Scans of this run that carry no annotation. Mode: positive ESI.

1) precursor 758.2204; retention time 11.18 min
LARGE, > 50 %: 299.062	359.031. MEDIUM, 15–50 %: 184.076	225.042	239.096	281.054	285.013	300.061	341.015	355.071	356.074	360.029	415.036	416.034.

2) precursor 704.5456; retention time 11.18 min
LARGE, > 50 %: 286.144	322.165	350.160. MEDIUM, 15–50 %: 225.047	304.153	307.232	323.163	434.291	435.291	462.281	533.391	546.421	639.497	704.538.

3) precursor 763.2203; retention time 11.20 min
LARGE, > 50 %: 299.061. MEDIUM, 15–50 %: 225.043	283.046	300.059	301.060	342.021	357.071	359.026	360.025	361.021	415.032	416.038	429.082	431.091.

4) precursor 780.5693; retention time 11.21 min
LARGE, > 50 %: 184.073. MEDIUM, 15–50 %: 184.099	207.109	215.099	257.232	308.154	355.065	356.074	358.068	423.367	563.199	597.503	741.558. SMALL, ≤ 15 %: 518.112.

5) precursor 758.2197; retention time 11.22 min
LARGE, > 50 %: 299.062	359.028. MEDIUM, 15–50 %: 239.095	281.050	300.063	341.020	355.071	360.028	415.036	416.034	429.087. SMALL, ≤ 15 %: 184.074	225.042	301.059.

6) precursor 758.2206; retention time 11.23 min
LARGE, > 50 %: 299.061	355.070	359.029	415.037. MEDIUM, 15–50 %: 184.072	225.041	239.095	281.052	300.064	341.018	344.979	360.029	417.035	429.089.

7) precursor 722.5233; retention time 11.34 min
LARGE, > 50 %: 495.266	551.326	607.392. MEDIUM, 15–50 %: 496.274	552.336	608.393	663.455	685.435. SMALL, ≤ 15 %: 497.270	554.341	607.486	609.397	664.476	719.554.

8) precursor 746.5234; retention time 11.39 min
LARGE, > 50 %: 685.430	686.430. MEDIUM, 15–50 %: 176.992	411.362	551.332	592.444	606.710	607.384	687.474. SMALL, ≤ 15 %: 438.257	496.260	509.344	552.321	744.509.

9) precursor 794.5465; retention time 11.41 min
LARGE, > 50 %: 551.330	607.389. MEDIUM, 15–50 %: 291.237	495.280	496.271	552.335	553.333	608.393	663.450	664.450. SMALL, ≤ 15 %: 240.124	503.375	686.432	753.343.

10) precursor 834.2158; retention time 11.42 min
LARGE, > 50 %: 355.071. MEDIUM, 15–50 %: 223.060	281.055	299.060	341.054	356.070	358.061	359.029. SMALL, ≤ 15 %: 266.997	286.016	297.078	300.058	430.086	599.523.

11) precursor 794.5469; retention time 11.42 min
LARGE, > 50 %: 607.390. MEDIUM, 15–50 %: 441.401	495.266	551.329	608.388	609.391	663.446	664.460. SMALL, ≤ 15 %: 293.059	496.265	552.332	553.344	564.360	750.578.

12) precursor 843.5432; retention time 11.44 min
LARGE, > 50 %: 565.244. MEDIUM, 15–50 %: 503.243	521.245	566.243. SMALL, ≤ 15 %: 261.221	467.377	485.309	504.241	541.393	567.251	684.627	711.375	839.636	841.646.

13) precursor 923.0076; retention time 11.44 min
LARGE, > 50 %: 919.597	923.015. MEDIUM, 15–50 %: 299.065	429.088	571.232	622.299	639.258	641.285	642.299	647.259	780.574	815.536	918.602	920.588.

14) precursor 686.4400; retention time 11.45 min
LARGE, > 50 %: 686.439. SMALL, ≤ 15 %: 375.247	456.274	463.343	496.276	497.274	498.281	553.321	554.339	610.402	684.526.

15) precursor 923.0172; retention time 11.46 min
LARGE, > 50 %: 920.591	923.006. MEDIUM, 15–50 %: 569.219	640.270	641.300	642.295	645.228	646.243	886.555	888.538	918.567	919.592. SMALL, ≤ 15 %: 465.221	899.449.

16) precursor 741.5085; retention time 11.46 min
LARGE, > 50 %: 741.505. MEDIUM, 15–50 %: 208.040	685.446. SMALL, ≤ 15 %: 189.168	213.170	233.187	255.052	279.230	307.224	377.329	423.355	675.580	686.466	697.501.

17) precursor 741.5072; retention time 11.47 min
LARGE, > 50 %: 741.503. SMALL, ≤ 15 %: 259.242	260.246	262.187	291.119	315.087	331.257	406.360	410.240	461.292	575.519	606.547	615.418	673.556.

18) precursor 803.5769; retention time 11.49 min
LARGE, > 50 %: 803.576. MEDIUM, 15–50 %: 623.493. SMALL, ≤ 15 %: 191.112	313.028	360.263	467.241	588.455	591.279	601.522	623.148	649.321	728.492	764.571	801.575.

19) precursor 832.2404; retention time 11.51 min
LARGE, > 50 %: 355.070. MEDIUM, 15–50 %: 225.043	239.093	240.095	281.050	299.066	300.066	356.072	357.067	359.028	373.079	415.035	429.087. SMALL, ≤ 15 %: 400.981.

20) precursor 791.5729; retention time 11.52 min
LARGE, > 50 %: 791.579. MEDIUM, 15–50 %: 490.362	511.351	513.352	551.321	593.306	597.480. SMALL, ≤ 15 %: 195.113	256.172	261.223	489.368	549.371	757.523	787.666.

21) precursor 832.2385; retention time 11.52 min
LARGE, > 50 %: 299.062	355.069. MEDIUM, 15–50 %: 239.096	356.074	357.071	359.030	415.033. SMALL, ≤ 15 %: 221.087	281.051	301.062	341.016	344.975	360.029	373.083.

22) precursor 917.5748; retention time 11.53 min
LARGE, > 50 %: 607.254	639.282	640.283	885.544	886.549	917.581. MEDIUM, 15–50 %: 503.243	579.269	580.266	608.259	641.292	887.591. SMALL, ≤ 15 %: 902.549	914.728.

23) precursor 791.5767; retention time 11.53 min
LARGE, > 50 %: 791.582. MEDIUM, 15–50 %: 513.350	607.382	619.466	653.494. SMALL, ≤ 15 %: 299.066	310.306	602.506	706.981	720.510	731.580	763.594	789.114	789.594.

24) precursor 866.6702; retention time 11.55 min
LARGE, > 50 %: 866.670. MEDIUM, 15–50 %: 355.072	587.225	588.230	592.264	593.268. SMALL, ≤ 15 %: 500.255	523.242	589.240	592.164	607.248	749.560	805.593	864.596.

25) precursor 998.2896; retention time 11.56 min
LARGE, > 50 %: 355.071. MEDIUM, 15–50 %: 299.063	341.016	356.068	357.067	359.030	371.101	429.087	430.094. SMALL, ≤ 15 %: 225.043	281.054	372.099	431.081	445.122.

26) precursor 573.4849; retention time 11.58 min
LARGE, > 50 %: 573.478. MEDIUM, 15–50 %: 249.151	403.203	571.385. SMALL, ≤ 15 %: 191.141	221.086	313.185	336.101	384.293	403.005	406.073	453.935	539.379	565.982.

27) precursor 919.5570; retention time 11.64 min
LARGE, > 50 %: 578.287	919.552. MEDIUM, 15–50 %: 491.242	564.292	579.283	591.258	609.260	622.288	639.280	640.280	641.288	885.546	901.537	902.554.

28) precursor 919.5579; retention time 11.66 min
LARGE, > 50 %: 919.551. MEDIUM, 15–50 %: 184.130	506.264	534.251	579.269	580.270	591.256	622.269	640.286	641.297	885.557	901.560	902.549	917.552.

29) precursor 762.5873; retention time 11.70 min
LARGE, > 50 %: 762.587. MEDIUM, 15–50 %: 184.072. SMALL, ≤ 15 %: 303.193	495.354	541.369	604.470	606.463	607.473	651.467	706.629	738.484	742.436	759.586	760.612.

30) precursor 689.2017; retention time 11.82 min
LARGE, > 50 %: 225.044	356.072	357.072	359.032	360.030	361.024	362.028	431.086. MEDIUM, 15–50 %: 223.083	226.040	239.093	343.015	355.070	430.089.

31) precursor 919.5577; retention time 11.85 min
LARGE, > 50 %: 326.114	639.251	640.240	919.548. MEDIUM, 15–50 %: 218.809	271.138	384.145	592.151	592.258	611.329	623.298	638.745	678.288	850.164.

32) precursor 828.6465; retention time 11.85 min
LARGE, > 50 %: 267.091	285.094. MEDIUM, 15–50 %: 225.154	249.071	268.091	271.056	307.262	309.277	351.213	463.299	487.328	503.293	771.578	771.648.

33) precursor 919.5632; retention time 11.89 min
LARGE, > 50 %: 336.160	591.269	598.130	639.244	729.458	790.017	916.571	917.577. MEDIUM, 15–50 %: 233.078	612.244	625.252	638.285	762.496	832.545.

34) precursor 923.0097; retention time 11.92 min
LARGE, > 50 %: 683.282. MEDIUM, 15–50 %: 285.007	299.060	359.028	503.245	506.273	539.241	569.270	604.267	608.285	645.227	770.058	907.547	908.542.

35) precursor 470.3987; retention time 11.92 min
LARGE, > 50 %: 470.399. SMALL, ≤ 15 %: 204.114	241.102	467.183.

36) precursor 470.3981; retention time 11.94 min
LARGE, > 50 %: 470.398. SMALL, ≤ 15 %: 297.129	373.189	454.213	468.441.

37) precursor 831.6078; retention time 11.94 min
LARGE, > 50 %: 237.189	267.082	285.094	831.602. MEDIUM, 15–50 %: 221.085	235.123	240.090	337.266	398.343	447.331	562.383	694.561	786.931	828.138.

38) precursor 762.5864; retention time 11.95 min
LARGE, > 50 %: 762.586. MEDIUM, 15–50 %: 650.462. SMALL, ≤ 15 %: 184.072	252.147	387.078	437.364	449.346	474.315	475.011	504.293	580.260	637.609	728.583	759.601.

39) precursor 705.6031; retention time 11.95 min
LARGE, > 50 %: 705.604. MEDIUM, 15–50 %: 357.066	703.524. SMALL, ≤ 15 %: 223.062	224.063	281.052	308.188	342.026	597.384	670.574	674.548	702.688	703.410	703.582.

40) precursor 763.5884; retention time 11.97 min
LARGE, > 50 %: 360.034	387.293	511.329	538.337	604.459	650.469	728.573	761.614. MEDIUM, 15–50 %: 329.961	429.346	560.301	651.474	658.582	730.583.

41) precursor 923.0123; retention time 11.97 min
LARGE, > 50 %: 923.014. MEDIUM, 15–50 %: 257.184	283.041	349.269	371.104	477.259	682.282	683.283	684.280	919.552	920.560. SMALL, ≤ 15 %: 372.117	505.262	595.459.

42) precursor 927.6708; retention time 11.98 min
LARGE, > 50 %: 683.281. MEDIUM, 15–50 %: 657.248	684.284	881.646	925.544	927.665. SMALL, ≤ 15 %: 272.160	372.105	633.420	682.268	685.284	842.602	857.628	923.530.

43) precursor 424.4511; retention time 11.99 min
LARGE, > 50 %: 424.447. MEDIUM, 15–50 %: 352.392. SMALL, ≤ 15 %: 205.036	205.202	214.215	249.112	312.329	340.163.

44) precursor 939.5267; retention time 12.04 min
LARGE, > 50 %: 535.234	661.226	813.526	939.519. MEDIUM, 15–50 %: 513.223	536.232	539.197	557.208	573.208	585.209	617.229	814.535	815.537	835.518.

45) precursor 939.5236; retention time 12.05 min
LARGE, > 50 %: 813.531	939.527. MEDIUM, 15–50 %: 529.209	535.238	557.223	585.207	617.238	659.202	661.219	663.240	814.533	815.538	835.520	836.525.

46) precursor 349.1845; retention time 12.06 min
LARGE, > 50 %: 349.180. SMALL, ≤ 15 %: 275.174	302.283	347.216.

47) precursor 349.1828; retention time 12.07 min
LARGE, > 50 %: 349.186. MEDIUM, 15–50 %: 347.175. SMALL, ≤ 15 %: 191.160	266.174	347.226.

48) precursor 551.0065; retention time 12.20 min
LARGE, > 50 %: 192.988	285.002	299.254	314.952	414.976	421.995	429.142	433.464	461.954	463.977	480.984	517.559	547.492	548.325.

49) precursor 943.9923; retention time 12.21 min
LARGE, > 50 %: 943.994. MEDIUM, 15–50 %: 682.636. SMALL, ≤ 15 %: 270.244	320.256	337.267	376.754	493.774	567.228	580.450	604.287	616.731	655.134	781.988	791.378.

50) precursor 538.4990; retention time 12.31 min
LARGE, > 50 %: 300.947	318.835	336.181	388.062	395.477	424.481	431.880	454.930	490.521	517.851	536.260. MEDIUM, 15–50 %: 339.214	493.678	500.682.

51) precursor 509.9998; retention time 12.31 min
LARGE, > 50 %: 308.079	373.790	374.698	385.752	386.478	386.753	395.484	414.486	433.930	488.476. MEDIUM, 15–50 %: 334.340	434.331	441.221	447.321.

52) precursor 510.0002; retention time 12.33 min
LARGE, > 50 %: 395.488	424.479	451.490. MEDIUM, 15–50 %: 281.853	376.804	400.891	404.482	405.803	408.790	424.999	431.103	442.492	480.505	489.494.

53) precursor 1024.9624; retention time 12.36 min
LARGE, > 50 %: 1001.940. MEDIUM, 15–50 %: 831.072	844.670	922.010	983.929	985.922	1002.969	1003.945	1003.997	1004.944	1007.981	1011.945	1024.964. SMALL, ≤ 15 %: 764.717.

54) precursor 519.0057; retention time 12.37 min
LARGE, > 50 %: 285.188	312.958	339.981	395.485	424.479	451.482. MEDIUM, 15–50 %: 365.812	390.776	404.489	421.825	438.295	443.474	446.688	479.507.

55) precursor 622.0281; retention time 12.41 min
LARGE, > 50 %: 622.028. MEDIUM, 15–50 %: 350.822	437.246	477.987	540.014	558.016. SMALL, ≤ 15 %: 206.931	256.069	351.944	395.964	448.882	513.752	534.675	541.005.

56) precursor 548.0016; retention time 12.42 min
LARGE, > 50 %: 238.923	257.806	387.447	410.275	444.409	545.957. MEDIUM, 15–50 %: 168.943	366.454	368.975	385.990	402.033	410.778	487.189	511.972.

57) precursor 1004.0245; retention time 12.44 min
LARGE, > 50 %: 943.994. MEDIUM, 15–50 %: 922.014	945.002. SMALL, ≤ 15 %: 209.063	244.911	312.965	416.791	638.905	745.942	752.146	796.423	810.809	942.565	946.039.

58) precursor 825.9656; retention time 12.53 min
LARGE, > 50 %: 825.973. MEDIUM, 15–50 %: 481.927	642.687	670.661	784.029. SMALL, ≤ 15 %: 454.855	476.113	486.051	504.856	507.066	541.976	615.638	619.309	757.033.

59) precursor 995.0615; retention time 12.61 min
LARGE, > 50 %: 922.007. MEDIUM, 15–50 %: 923.019. SMALL, ≤ 15 %: 419.882	449.393	467.363	564.839	670.733	710.176	719.651	743.123	743.626	763.112	777.040	797.883.

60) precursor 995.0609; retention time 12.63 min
LARGE, > 50 %: 922.005. MEDIUM, 15–50 %: 923.014. SMALL, ≤ 15 %: 411.460	411.907	624.336	677.834	691.822	726.896	743.793	763.699	814.497	821.601	871.085	924.008.

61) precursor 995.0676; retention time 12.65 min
LARGE, > 50 %: 922.007. MEDIUM, 15–50 %: 547.516	923.063. SMALL, ≤ 15 %: 210.969	435.840	444.380	466.836	486.034	518.079	613.641	636.890	753.775	881.978	923.016.

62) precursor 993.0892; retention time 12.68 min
LARGE, > 50 %: 922.009. MEDIUM, 15–50 %: 923.019. SMALL, ≤ 15 %: 298.973	325.104	397.931	456.333	594.294	621.683	653.874	674.931	757.624	776.727	780.706	921.778.

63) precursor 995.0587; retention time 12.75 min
LARGE, > 50 %: 922.006. MEDIUM, 15–50 %: 923.022. SMALL, ≤ 15 %: 379.896	434.002	582.845	603.841	632.935	673.273	704.833	754.658	776.792	784.514	843.659	924.019.

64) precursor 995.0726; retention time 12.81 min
LARGE, > 50 %: 922.015. MEDIUM, 15–50 %: 347.050	662.051	923.008. SMALL, ≤ 15 %: 459.402	546.851	663.692	676.819	707.203	708.712	722.597	755.840	904.739	923.094.

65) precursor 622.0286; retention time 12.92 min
LARGE, > 50 %: 622.025. SMALL, ≤ 15 %: 222.966	288.939	291.940	385.874	405.932	422.871	437.129	441.514	452.817	479.969	496.881	540.024	549.869.

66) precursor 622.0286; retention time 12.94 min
LARGE, > 50 %: 622.030. MEDIUM, 15–50 %: 539.999. SMALL, ≤ 15 %: 331.955	353.916	365.142	376.739	376.941	410.040	415.966	449.980	469.016	492.822	495.752	500.874.

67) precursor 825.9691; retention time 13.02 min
LARGE, > 50 %: 825.963. MEDIUM, 15–50 %: 503.835	654.109	822.003. SMALL, ≤ 15 %: 458.941	463.000	518.118	518.905	534.007	558.840	581.923	592.711	718.983	823.020.

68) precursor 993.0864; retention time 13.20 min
LARGE, > 50 %: 922.005. SMALL, ≤ 15 %: 288.069	289.114	503.757	586.877	619.724	664.869	683.851	755.866	773.375	816.893	902.002	923.009	924.055.

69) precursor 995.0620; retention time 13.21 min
LARGE, > 50 %: 922.005. MEDIUM, 15–50 %: 923.001	923.064. SMALL, ≤ 15 %: 608.987	621.823	644.867	724.745	734.709	738.802	829.778	829.976	844.110	853.088	858.976.

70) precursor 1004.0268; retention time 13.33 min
LARGE, > 50 %: 943.990. MEDIUM, 15–50 %: 944.991. SMALL, ≤ 15 %: 492.899	626.686	647.891	665.830	711.782	740.253	761.917	792.768	922.045	923.050	944.348	946.053.

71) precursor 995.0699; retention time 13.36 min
LARGE, > 50 %: 922.007. MEDIUM, 15–50 %: 923.018. SMALL, ≤ 15 %: 418.449	458.349	535.725	595.032	603.104	610.932	647.821	707.326	741.778	786.134	851.423	922.278.

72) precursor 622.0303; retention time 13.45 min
LARGE, > 50 %: 622.034. SMALL, ≤ 15 %: 386.728	422.838	425.036	427.874	438.893	445.824	452.741	456.850	477.992	510.245	540.010	543.926	603.797.

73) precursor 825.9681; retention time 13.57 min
LARGE, > 50 %: 825.968. MEDIUM, 15–50 %: 822.033. SMALL, ≤ 15 %: 270.984	441.950	464.874	470.896	522.870	528.099	565.098	581.809	598.885	637.199	638.524	664.818.

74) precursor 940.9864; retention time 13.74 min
LARGE, > 50 %: 279.051	335.071	347.983	424.490	442.481	573.077	579.878	630.873	723.099	728.780	768.826	848.993. MEDIUM, 15–50 %: 337.939	751.893.

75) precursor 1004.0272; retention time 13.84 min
LARGE, > 50 %: 943.994. MEDIUM, 15–50 %: 945.002. SMALL, ≤ 15 %: 258.920	337.141	417.134	426.905	479.368	557.767	657.835	708.867	777.073	795.678	805.650	921.991.

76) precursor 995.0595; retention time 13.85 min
LARGE, > 50 %: 922.005. MEDIUM, 15–50 %: 385.431	923.011. SMALL, ≤ 15 %: 479.898	604.773	628.673	673.783	739.800	744.020	817.581	826.814	922.124	924.048	940.980.

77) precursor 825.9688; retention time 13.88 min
LARGE, > 50 %: 825.963. MEDIUM, 15–50 %: 643.358. SMALL, ≤ 15 %: 316.887	330.986	362.893	454.810	486.227	534.778	538.691	539.826	542.793	659.995	693.760	822.005.

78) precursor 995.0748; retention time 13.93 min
LARGE, > 50 %: 922.014. MEDIUM, 15–50 %: 488.419	489.490	722.890	794.808	923.013	967.114. SMALL, ≤ 15 %: 489.980	663.167	688.747	882.010	909.975	924.026	926.030.

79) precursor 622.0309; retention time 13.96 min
LARGE, > 50 %: 622.025. MEDIUM, 15–50 %: 311.826	477.325	540.011	558.017	565.958. SMALL, ≤ 15 %: 416.403	422.941	432.168	455.981	470.851	478.914	534.877	596.689.

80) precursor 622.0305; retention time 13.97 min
LARGE, > 50 %: 622.029. MEDIUM, 15–50 %: 540.011. SMALL, ≤ 15 %: 314.907	318.073	376.932	384.964	406.752	410.015	457.974	470.930	477.989	521.021	558.012	571.277.

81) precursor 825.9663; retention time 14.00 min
LARGE, > 50 %: 825.966. MEDIUM, 15–50 %: 822.036. SMALL, ≤ 15 %: 375.846	422.670	435.120	527.707	541.731	600.932	622.544	623.108	643.937	694.840	710.568	823.029.

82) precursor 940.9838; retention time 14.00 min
LARGE, > 50 %: 381.066	595.852	699.451	738.792	743.006	758.550	790.097	902.019	913.098. MEDIUM, 15–50 %: 441.534	614.877	735.912.

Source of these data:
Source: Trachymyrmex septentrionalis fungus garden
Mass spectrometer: maXis
Study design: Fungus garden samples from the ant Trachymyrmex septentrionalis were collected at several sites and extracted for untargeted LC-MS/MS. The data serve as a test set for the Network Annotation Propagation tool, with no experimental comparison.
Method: C18 reversed phase, ESI, maXis Q-TOF
Extract: dichloromethane/methanol
Material: fungus garden
Project: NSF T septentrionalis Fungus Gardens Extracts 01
